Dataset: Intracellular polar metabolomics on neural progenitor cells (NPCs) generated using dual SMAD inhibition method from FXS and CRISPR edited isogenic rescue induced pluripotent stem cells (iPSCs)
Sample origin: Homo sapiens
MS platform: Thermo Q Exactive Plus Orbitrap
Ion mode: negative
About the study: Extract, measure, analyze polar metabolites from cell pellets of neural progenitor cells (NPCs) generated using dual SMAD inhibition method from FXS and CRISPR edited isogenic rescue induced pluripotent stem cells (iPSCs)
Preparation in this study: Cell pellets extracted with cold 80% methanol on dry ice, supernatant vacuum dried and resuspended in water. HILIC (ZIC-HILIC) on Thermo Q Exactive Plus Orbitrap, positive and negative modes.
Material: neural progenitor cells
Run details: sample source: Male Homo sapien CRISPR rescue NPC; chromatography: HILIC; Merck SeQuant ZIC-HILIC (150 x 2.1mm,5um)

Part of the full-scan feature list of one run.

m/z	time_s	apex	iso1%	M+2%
117.045	11	1.4e5	-	-
147.030	11	1.3e5	-	-
180.077	11	9.0e4	-	-
158.054	11	8.3e4	-	-
215.093	11	8.1e4	-	-
142.040	12	1.4e5	-	-
187.098	12	8.6e4	-	-
107.060	12	8.3e4	-	-
134.051	14	4.4e5	-	-
134.030	14	1.5e5	-	-
134.061	14	1.5e5	-	-
132.041	15	2.1e5	-	-
172.070	15	1.1e5	-	-
155.035	16	1.3e5	-	-
134.051	21	4.6e5	-	-
146.045	22	1.3e5	-	-
183.077	22	8.4e4	-	-
210.931	24	9.2e4	-	-
133.996	25	1.5e5	-	-
185.092	25	1.0e5	-	-
107.060	25	9.3e4	-	-
122.043	25	8.4e4	-	-
120.065	26	7.5e5	-	-
134.041	26	4.2e5	-	-
134.061	26	1.5e5	-	-
136.053	26	9.6e4	-	-
111.044	26	9.5e4	-	-
217.073	26	9.0e4	-	-
96.984	26	9.0e4	-	-
124.016	28	8.2e4	-	-
123.055	29	8.7e5	-	-
180.077	29	9.9e4	-	-
190.061	29	9.6e4	-	-
134.055	31	1.7e5	-	-
142.040	31	1.2e5	-	-
167.045	31	1.1e5	-	-
201.089	31	1.0e5	-	-
182.046	32	9.8e4	-	-
164.071	32	9.2e4	-	-
187.098	32	8.3e4	-	-
134.051	34	3.8e5	-	-
207.066	34	1.1e5	-	-
157.013	34	9.3e4	-	-
134.031	35	1.3e5	-	-
196.903	35	1.2e5	-	-
155.082	35	1.1e5	-	-
94.040	35	9.5e4	-	-
134.041	36	4.3e5	-	-
133.996	36	1.5e5	-	-
139.974	36	1.0e5	-	-
193.061	36	8.5e4	-	-
148.039	36	8.4e4	-	-
220.083	36	8.2e4	-	-
115.014	38	1.1e5	-	-
84.019	38	8.8e4	-	-
134.038	39	1.2e5	-	-
127.002	39	9.1e4	-	-
132.029	41	1.3e5	-	-
185.092	41	1.1e5	-	-
189.066	41	9.6e4	-	-
136.990	42	8.7e4	-	-
151.061	44	1.4e5	-	-
162.030	44	1.4e5	-	-
147.030	44	1.3e5	-	-
93.044	44	1.2e5	-	-
122.071	44	9.0e4	-	-
149.046	45	3.6e5	-	-
76.003	45	3.0e5	-	-
94.003	45	2.5e5	-	-
211.073	45	1.7e5	-	-
146.054	45	1.6e5	-	-
98.035	45	1.4e5	-	-
140.045	45	1.4e5	-	-
170.045	45	1.2e5	-	-
155.045	45	1.1e5	-	-
125.071	45	1.1e5	-	-
201.089	45	1.0e5	-	-
210.931	45	1.0e5	-	-
142.040	45	1.0e5	-	-
217.073	45	9.9e4	-	-
165.041	45	9.7e4	-	-
213.077	45	8.9e4	-	-
212.057	45	8.9e4	-	-
136.014	45	8.9e4	-	-
189.041	45	8.7e4	-	-
164.071	46	1.1e5	-	-
183.077	46	9.5e4	-	-
125.017	48	1.2e5	-	-
134.061	49	1.4e5	-	-
140.071	51	8.4e4	-	-
134.041	52	4.4e5	-	-
134.053	52	1.8e5	-	-
133.996	52	1.5e5	-	-
189.066	52	8.3e4	-	-
115.050	55	1.4e5	-	-
169.061	55	1.0e5	-	-
163.050	55	9.9e4	-	-
134.051	56	4.2e5	-	-
100.984	56	1.2e5	-	-
96.984	56	1.2e5	-	-
